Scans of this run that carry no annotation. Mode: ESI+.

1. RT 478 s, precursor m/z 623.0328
(123.0387 13)
(137.0557 26)
(251.1212 15)
(279.1211 18)
(305.1364 13)
(323.1471 20)
(325.1589 14)
(329.1502 14)
(331.9561 14)
(335.1488 13)
(349.9669 11)
(381.1803 16)
(393.9684 39)
(413.9804 14)
(415.9788 16)
(435.9837 12)
(455.9804 12)
(475.9980 16)
(477.9935 29)
(540.0058 100)
(558.0185 37)
(623.0323 80)

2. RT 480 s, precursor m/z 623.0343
(123.0382 23)
(179.0689 13)
(181.0862 16)
(197.0798 16)
(237.1093 17)
(279.1216 24)
(291.1974 15)
(351.9612 16)
(363.1687 16)
(393.9713 31)
(413.9805 22)
(415.9757 32)
(455.9834 23)
(475.9891 25)
(477.9918 42)
(540.0078 79)
(558.0229 40)
(623.0323 100)

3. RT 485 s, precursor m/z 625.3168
(123.0377 11)
(137.0561 9)
(163.0721 6)
(181.0827 8)
(207.0608 4)
(209.0827 5)
(225.0715 4)
(251.1226 4)
(253.1056 5)
(277.1846 5)
(293.1415 4)
(309.1293 6)
(323.1423 7)
(327.1773 5)
(331.9551 4)
(339.1616 4)
(393.9741 8)
(477.9950 16)
(540.0056 23)
(541.0067 5)
(558.0121 13)
(559.0165 4)
(622.0303 100)
(623.0344 25)

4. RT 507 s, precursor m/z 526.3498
(70.0592 3)
(85.0978 3)
(88.0354 10)
(88.0716 41)
(89.0746 2)
(98.9810 5)
(104.1021 18)
(106.0475 2)
(109.0978 4)
(124.9959 4)
(155.0090 7)
(167.9903 2)
(173.0182 8)
(184.0719 44)
(185.0763 3)
(186.0471 2)
(193.0815 2)
(258.1129 2)
(267.2679 3)
(341.3063 100)
(342.3098 23)
(343.3095 3)
(354.3025 11)
(355.3004 3)
(465.2351 4)
(506.3525 3)
(524.3677 8)

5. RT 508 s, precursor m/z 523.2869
(86.0924 6)
(88.0352 3)
(88.0715 10)
(98.9805 2)
(104.1035 29)
(124.9972 5)
(184.0718 100)
(185.0762 4)
(258.1070 3)
(341.3053 30)
(342.3136 4)
(354.3006 2)
(506.3643 5)

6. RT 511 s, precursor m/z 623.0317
(97.0617 13)
(111.0775 13)
(121.0597 10)
(123.0384 28)
(137.0561 20)
(184.0678 12)
(209.0758 14)
(289.9472 13)
(293.1365 11)
(313.1635 10)
(331.9621 11)
(341.1579 10)
(373.9644 11)
(393.9752 14)
(455.9912 25)
(475.9994 28)
(477.9869 32)
(514.9156 15)
(540.0072 100)
(541.0095 13)
(558.0191 26)
(623.0345 61)

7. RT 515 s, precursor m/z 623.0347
(121.0628 18)
(123.0360 18)
(163.0704 13)
(165.0501 13)
(181.0792 17)
(209.0779 28)
(235.0947 11)
(279.1152 11)
(305.1381 13)
(322.2420 11)
(323.1495 14)
(325.1243 11)
(393.9789 14)
(413.9801 19)
(415.9742 16)
(455.9852 21)
(476.0023 13)
(477.9869 34)
(540.0112 100)
(541.0149 15)
(621.4003 14)
(623.0304 61)

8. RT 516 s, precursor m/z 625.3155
(95.0798 5)
(123.0380 13)
(123.0777 6)
(181.0800 6)
(195.1007 4)
(251.1304 6)
(255.1230 4)
(279.1221 4)
(295.1534 4)
(309.1699 5)
(323.1355 5)
(351.9615 6)
(393.9728 7)
(415.9716 4)
(455.9884 4)
(477.9981 9)
(540.0087 16)
(558.0178 4)
(622.0306 100)
(623.0370 19)

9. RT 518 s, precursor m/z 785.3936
(95.0844 5)
(121.1032 4)
(123.0361 6)
(124.9944 6)
(137.0506 5)
(146.9813 4)
(163.0685 4)
(184.0723 100)
(185.0735 5)
(193.0839 4)
(195.1008 5)
(211.0928 4)
(247.2437 7)
(265.2579 4)
(267.2646 6)
(339.2827 5)
(341.3056 7)
(352.2866 5)
(385.1869 4)
(389.3068 5)
(409.2180 5)
(577.5344 5)
(603.5384 8)
(605.5491 65)
(606.5542 12)

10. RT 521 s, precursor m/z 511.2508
(86.0924 17)
(104.1039 100)
(105.1046 10)
(113.0556 7)
(121.0570 8)
(123.0389 8)
(124.9973 16)
(181.0773 5)
(184.0720 56)
(193.0817 6)
(252.1284 6)
(351.1863 5)

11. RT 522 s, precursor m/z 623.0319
(123.0403 19)
(137.0951 10)
(179.1012 11)
(181.0829 20)
(194.0924 11)
(209.0755 19)
(211.1002 11)
(223.0947 17)
(237.1094 14)
(239.0883 11)
(251.1264 11)
(323.1471 18)
(351.9683 14)
(393.9739 20)
(413.9778 17)
(415.9705 11)
(475.9978 15)
(477.9972 26)
(540.0101 58)
(541.0093 13)
(558.0203 19)
(623.0358 100)

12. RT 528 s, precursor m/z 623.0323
(123.0382 35)
(165.0496 16)
(169.0446 12)
(196.0737 16)
(209.0827 19)
(221.0914 12)
(233.1118 14)
(267.1279 13)
(279.1200 15)
(323.1497 12)
(377.2612 13)
(455.9862 20)
(457.9886 16)
(476.0018 21)
(477.9916 47)
(540.0090 60)
(541.0086 14)
(558.0159 25)
(623.0328 100)

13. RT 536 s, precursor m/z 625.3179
(123.0389 17)
(181.0811 6)
(184.0756 6)
(193.0822 7)
(195.0995 7)
(221.1122 8)
(223.0934 7)
(255.1190 6)
(265.0999 6)
(279.1292 5)
(287.9497 9)
(309.1295 6)
(311.1423 6)
(331.9518 6)
(339.1520 6)
(353.1619 5)
(381.1974 5)
(393.9734 8)
(413.9784 7)
(415.9718 10)
(475.9906 7)
(477.9865 9)
(540.0031 19)
(540.9882 5)
(558.0183 9)
(622.0305 100)
(623.0297 24)

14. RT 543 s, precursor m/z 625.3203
(93.0636 4)
(109.0988 4)
(123.0386 9)
(123.0763 4)
(137.0550 5)
(193.0849 5)
(197.0772 5)
(209.0750 6)
(223.0913 4)
(293.1696 4)
(295.1168 4)
(325.1612 5)
(335.2125 4)
(337.1624 4)
(339.1375 5)
(393.9715 6)
(413.9884 4)
(455.9916 4)
(477.9894 4)
(540.0074 15)
(558.0142 7)
(622.0284 100)
(623.0323 16)

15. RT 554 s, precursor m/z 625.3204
(109.0984 8)
(123.0377 15)
(123.1130 5)
(137.0556 5)
(181.0798 13)
(183.0609 5)
(184.0710 6)
(193.0800 6)
(195.0988 5)
(197.0782 7)
(209.0747 6)
(251.1254 5)
(265.1061 7)
(323.1427 8)
(323.1782 8)
(325.1674 6)
(331.9525 8)
(351.1849 6)
(353.9580 8)
(393.9698 9)
(413.9831 6)
(540.0095 21)
(558.0186 7)
(622.0295 100)
(623.0324 21)

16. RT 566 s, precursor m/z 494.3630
(72.0389 5)
(98.9825 5)
(121.0609 6)
(123.0382 11)
(123.0778 4)
(123.1121 5)
(137.0568 5)
(139.1112 5)
(155.0063 7)
(183.0615 4)
(191.0997 4)
(193.0852 8)
(209.0757 7)
(251.1230 6)
(253.1039 7)
(322.3483 100)
(323.3506 23)
(324.3577 4)
(340.3631 24)
(341.3563 6)
(420.3178 6)

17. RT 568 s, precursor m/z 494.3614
(84.0762 6)
(97.0612 3)
(98.9813 7)
(123.0403 4)
(123.0777 5)
(137.0918 3)
(155.0087 6)
(177.0801 3)
(181.0822 4)
(193.0838 5)
(237.1108 4)
(251.0942 3)
(251.1260 4)
(265.1062 3)
(265.1406 3)
(295.1149 4)
(322.3479 100)
(323.3502 25)
(324.3553 4)
(340.3575 25)
(341.3570 5)
(420.3287 8)
(421.3205 3)
(476.3544 6)
(494.3648 8)

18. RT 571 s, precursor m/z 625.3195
(123.0382 11)
(137.0558 9)
(165.0494 7)
(177.0849 5)
(181.0813 8)
(197.0801 6)
(209.0757 13)
(221.1143 6)
(237.1044 6)
(239.1229 5)
(251.1254 7)
(271.1090 5)
(283.1142 6)
(307.1446 5)
(323.1425 8)
(325.1608 7)
(351.9597 5)
(381.1853 7)
(415.9741 6)
(455.9919 7)
(477.9982 14)
(478.9956 6)
(540.0035 20)
(558.0156 5)
(622.0326 100)
(623.0297 35)

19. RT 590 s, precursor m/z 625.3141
(99.0446 5)
(121.0616 4)
(123.0384 14)
(179.0686 6)
(181.0818 5)
(193.0865 6)
(195.1006 7)
(223.0924 6)
(251.1248 5)
(255.1193 4)
(265.1494 5)
(289.9452 4)
(295.1142 4)
(295.1525 4)
(311.1462 4)
(325.1671 4)
(331.9570 5)
(339.1799 4)
(369.1848 4)
(393.9714 8)
(413.9742 6)
(540.0007 12)
(558.0189 9)
(622.0295 100)
(623.0345 34)

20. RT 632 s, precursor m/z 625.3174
(111.0757 6)
(121.0578 7)
(123.0387 20)
(137.0507 8)
(139.0712 6)
(181.0820 10)
(193.0778 7)
(195.0979 5)
(197.0741 9)
(209.0750 5)
(223.0897 10)
(235.1291 11)
(237.1089 11)
(251.1273 6)
(253.1049 6)
(255.1196 7)
(269.1396 5)
(281.1019 7)
(281.1356 6)
(283.1132 5)
(295.1540 9)
(309.1637 9)
(325.1596 7)
(341.1570 6)
(369.1831 8)
(383.1770 6)
(393.9621 5)
(415.9795 6)
(540.0066 21)
(622.0303 100)
(623.0375 22)

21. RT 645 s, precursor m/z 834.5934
(86.0921 6)
(123.0397 9)
(137.0604 7)
(181.0854 5)
(184.0723 87)
(185.0761 5)
(193.0798 4)
(197.0766 3)
(207.1017 4)
(221.1119 4)
(223.1021 4)
(224.2386 11)
(228.2318 4)
(236.2381 72)
(237.1105 4)
(237.2385 15)
(251.1312 4)
(252.2703 9)
(253.1018 6)
(254.2486 16)
(255.1193 5)
(264.2695 100)
(265.1427 4)
(265.2737 21)
(282.2819 14)
(337.1597 4)
(381.1903 3)
(417.2033 3)
(423.1984 4)
(462.4749 4)
(474.4710 6)
(477.4909 4)
(492.4806 44)
(493.4773 14)
(494.4865 4)
(816.5831 5)

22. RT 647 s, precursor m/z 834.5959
(123.0374 10)
(146.9789 7)
(179.0693 3)
(181.0461 3)
(181.0787 4)
(184.0721 100)
(185.0759 6)
(195.1006 5)
(197.0827 3)
(224.2352 4)
(235.1259 6)
(236.2368 33)
(237.1096 6)
(237.2349 3)
(252.2694 7)
(254.2502 7)
(255.1217 7)
(256.2574 3)
(264.2697 32)
(265.2716 7)
(267.1233 5)
(269.1322 4)
(282.2777 5)
(283.2820 5)
(351.2197 4)
(353.1622 3)
(361.2719 4)
(369.1880 3)
(407.2039 3)
(423.2359 3)
(462.4654 5)
(474.4712 6)
(492.4792 27)
(493.4796 12)
(653.5685 3)
(816.5851 4)

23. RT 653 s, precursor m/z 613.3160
(95.0436 7)
(123.0387 21)
(126.0516 13)
(137.0545 14)
(138.0527 82)
(139.0549 6)
(139.0727 6)
(144.0655 13)
(163.0716 7)
(168.0657 7)
(169.0824 7)
(177.0881 8)
(181.0830 10)
(186.0754 8)
(193.0803 16)
(195.1001 8)
(197.0790 8)
(221.1146 6)
(237.1094 12)
(252.2684 11)
(255.1234 6)
(264.2687 100)
(265.2722 21)
(269.1400 6)
(281.1352 7)
(282.2826 17)
(295.1524 7)
(309.1704 10)
(311.1131 7)
(317.2119 6)
(323.1483 8)
(329.1562 6)
(341.1561 8)
(367.1718 8)
(520.5124 6)
(557.4561 6)

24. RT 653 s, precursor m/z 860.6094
(184.0723 38)
(185.0771 3)
(250.2520 9)
(251.2616 2)
(255.1211 2)
(256.2667 3)
(262.2535 100)
(263.2545 20)
(264.2657 2)
(280.2648 19)
(281.2669 3)
(488.4834 3)
(500.4830 10)
(501.4893 3)
(502.4963 3)
(518.4955 31)
(519.4990 12)
(520.4964 3)
(842.6030 2)

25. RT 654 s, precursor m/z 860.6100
(123.0406 3)
(184.0726 35)
(250.2530 11)
(256.2650 4)
(262.2527 100)
(263.2572 20)
(264.2661 4)
(280.2638 18)
(281.2654 4)
(488.4812 5)
(500.4845 7)
(502.4932 3)
(518.4953 30)
(519.4995 11)
(603.5311 2)
(842.5945 3)

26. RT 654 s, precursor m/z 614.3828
(104.1013 4)
(123.0384 11)
(126.0527 9)
(137.0540 6)
(138.0525 69)
(139.0549 8)
(144.0627 7)
(165.0522 3)
(168.0640 24)
(181.0813 5)
(186.0732 7)
(193.0836 4)
(195.0971 4)
(204.0851 11)
(223.0898 5)
(237.1073 4)
(249.1407 3)
(251.1308 3)
(252.2690 15)
(255.1241 8)
(264.2686 100)
(265.2688 15)
(266.2779 5)
(282.2805 17)
(283.1139 3)
(283.2852 7)
(293.1696 3)
(295.1642 4)
(311.1498 4)
(323.1470 3)
(341.1571 3)
(353.1636 6)
(365.1949 4)
(502.5017 7)
(520.5038 8)
(521.5110 4)

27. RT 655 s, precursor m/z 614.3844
(91.0339 3)
(96.0412 7)
(104.1043 3)
(109.0259 3)
(123.0396 12)
(126.0524 13)
(137.0547 5)
(138.0524 61)
(139.0563 9)
(140.0644 3)
(144.0604 7)
(168.0645 22)
(179.0654 3)
(179.1051 3)
(181.0840 6)
(186.0750 9)
(193.0845 4)
(195.0982 4)
(197.0790 4)
(204.0872 6)
(237.1078 5)
(252.2681 10)
(253.1033 3)
(253.2713 4)
(255.1174 3)
(264.2703 100)
(265.2720 18)
(282.2785 14)
(283.1209 3)
(291.1487 3)
(295.1470 3)
(309.1328 3)
(313.1591 3)
(325.1606 4)
(329.1611 3)
(520.5117 7)

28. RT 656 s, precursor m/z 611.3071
(85.0252 7)
(96.0411 10)
(123.0380 21)
(123.0757 12)
(126.0515 18)
(137.0560 16)
(138.0533 90)
(139.0531 8)
(144.0635 10)
(165.0900 6)
(168.0638 17)
(179.1048 8)
(181.0798 9)
(186.0789 5)
(193.0825 12)
(197.0748 7)
(204.0869 10)
(221.1169 6)
(237.1084 7)
(237.1531 6)
(251.1262 7)
(252.2688 17)
(253.1056 10)
(255.1189 7)
(264.2696 100)
(265.2731 26)
(267.1204 7)
(282.2774 19)
(295.1526 6)
(309.1392 6)
(311.1522 8)
(323.1479 8)
(325.1582 7)
(355.1694 6)
(520.5097 8)
(521.5173 7)

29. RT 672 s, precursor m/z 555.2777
(97.0612 16)
(121.0616 27)
(123.0396 100)
(123.0770 27)
(123.1126 15)
(137.0561 25)
(163.0754 14)
(179.0685 29)
(181.0836 58)
(183.0680 20)
(193.0835 26)
(195.0990 28)
(209.0802 33)
(211.0923 26)
(223.0965 24)
(237.1079 31)
(253.1040 17)
(255.1130 14)
(267.1249 26)
(279.1151 15)
(282.1424 17)
(283.1270 15)
(293.1392 14)
(295.1108 22)
(295.1847 15)
(309.1295 16)
(311.1604 17)
(313.1648 16)
(323.1342 16)
(325.1567 14)
(365.1973 14)
(541.4251 15)

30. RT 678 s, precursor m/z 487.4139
(123.0377 13)
(123.0775 4)
(181.0797 5)
(183.0664 5)
(195.0942 3)
(197.0764 6)
(209.0768 4)
(235.1351 5)
(253.1047 3)
(255.1236 5)
(267.1198 5)
(485.3610 5)
(485.3999 9)
(487.4148 100)

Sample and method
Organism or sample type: Homo sapiens
Mass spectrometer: maXis
Study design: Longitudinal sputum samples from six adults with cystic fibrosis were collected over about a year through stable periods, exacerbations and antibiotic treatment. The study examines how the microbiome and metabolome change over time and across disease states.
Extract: ethyl acetate and methanol
Method: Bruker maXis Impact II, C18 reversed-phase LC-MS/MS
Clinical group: cystic fibrosis
Material: sputum
Project: Longitudinal CF Sputum Samples
Keywords: Cystic Fibrosis
Repository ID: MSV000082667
